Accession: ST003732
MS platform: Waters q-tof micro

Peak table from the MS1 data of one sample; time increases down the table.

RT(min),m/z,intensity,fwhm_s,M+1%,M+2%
8.41,867.788,2.0e3,4,-,-
8.42,968.863,2.6e3,2,-,-
8.42,186.222,1.7e3,11,-,-
8.42,722.508,1.6e3,5,-,-
8.42,995.887,2.1e3,2,-,-
8.42,918.841,2.0e3,2,-,-
8.42,326.383,1.5e3,3,-,-
8.42,918.799,3.1e3,3,33,-
8.42,876.811,2.7e3,2,-,-
8.42,947.815,2.6e3,2,-,-
8.42,963.779,2.3e3,6,53,-
8.43,862.818,3.6e3,6,60,-
8.43,841.753,1.9e3,3,77,-
8.43,984.884,1.8e3,10,-,-
8.43,857.741,1.5e3,4,-,-
8.43,912.836,8.0e3,3,61,-
8.43,563.539,1.7e3,1,36,-
8.43,892.778,1.9e3,3,-,-
8.44,836.806,4.0e3,3,-,-
8.44,721.508,3.3e3,9,-,-
8.44,971.877,1.1e4,4,-,-
8.44,892.818,1.8e3,3,-,-
8.44,940.862,1.6e3,5,-,-
8.44,907.757,2.2e3,3,59,-
8.45,886.823,6.6e3,3,66,26
8.45,916.840,4.0e3,2,-,-
8.45,891.785,3.7e3,3,-,-
8.45,979.798,1.6e3,9,-,-
8.45,972.881,8.0e3,4,32,-
8.45,938.853,3.8e3,4,88,-
8.45,927.855,2.1e3,2,-,-
8.45,943.819,2.0e3,3,-,-
8.45,969.851,1.6e3,2,-,-
8.47,977.787,5.4e3,8,-,-
8.47,1032.893,2.9e3,4,-,-
8.47,997.892,2.8e3,8,74,-
8.47,960.881,3.7e3,3,-,-
8.47,822.787,1.8e3,2,-,-
8.47,988.835,1.7e3,2,-,-
8.47,944.826,1.6e3,2,-,-
8.47,980.889,1.4e3,5,-,-
8.48,980.870,1.5e3,3,-,-
8.48,959.877,3.8e3,6,-,-
8.48,605.551,2.7e3,2,-,-
8.48,579.527,1.9e3,1,-,-
8.48,942.856,1.6e3,2,-,-
8.48,934.874,5.9e3,4,-,-
8.49,912.835,5.9e3,3,61,-
8.49,984.888,4.8e3,6,-,-
8.49,1033.909,2.1e3,3,-,-
8.49,578.531,1.8e3,2,-,-
8.49,860.806,1.8e3,3,-,-
8.49,960.894,2.4e3,1,-,-
8.49,917.797,1.8e3,3,-,-
8.49,954.863,1.7e3,2,-,-
8.50,861.804,1.6e3,2,-,-
8.50,876.809,1.4e3,2,-,-
8.50,1007.878,1.4e3,2,-,-
8.50,983.885,8.7e3,7,-,-
8.50,579.536,3.8e3,2,40,-
8.50,790.573,1.5e3,2,-,-
8.51,1034.908,2.5e3,2,-,-
8.51,834.794,1.7e3,3,54,-
8.51,1008.897,5.4e3,8,79,48
8.51,551.507,1.9e3,2,-,-
8.51,886.829,1.8e3,2,74,-
8.52,892.825,1.8e3,1,-,-
8.52,1004.812,1.7e3,5,55,-
8.52,960.893,1.4e3,2,-,-
8.53,962.828,4.0e3,6,-,-
8.53,886.816,2.0e3,1,-,-
8.53,1029.824,1.5e3,5,85,-
8.53,1023.909,1.4e3,7,-,-
8.53,978.795,3.2e3,9,-,-
8.53,985.891,2.2e3,4,-,-
8.54,961.823,6.1e3,11,-,-
8.54,1003.808,2.6e3,6,73,-
8.55,977.798,4.4e3,4,-,-
8.55,721.507,3.9e3,52,35,-
8.55,965.790,1.8e3,1,61,34
8.55,383.330,1.6e3,3,32,-
8.56,932.851,3.7e3,1,-,-
8.56,1034.912,3.6e3,4,74,-
8.56,889.839,3.2e3,4,-,-
8.56,890.840,3.1e3,4,50,-
8.56,885.764,2.9e3,2,-,-
8.56,897.785,2.9e3,2,-,-
8.56,664.458,2.6e3,19,30,-
8.56,845.795,2.5e3,3,69,-
8.56,949.819,2.2e3,4,-,-
8.56,944.864,5.5e3,5,-,-
8.56,903.849,4.7e3,3,-,-
8.56,987.836,2.9e3,9,-,-
8.56,589.556,3.3e3,3,39,-
8.57,939.781,3.4e3,4,55,27
8.57,888.836,3.0e3,7,-,-
8.57,722.681,1.9e3,3,-,-
8.57,950.827,1.6e3,3,-,-
8.57,1039.870,1.4e3,2,-,-
8.57,701.617,1.4e3,2,61,-
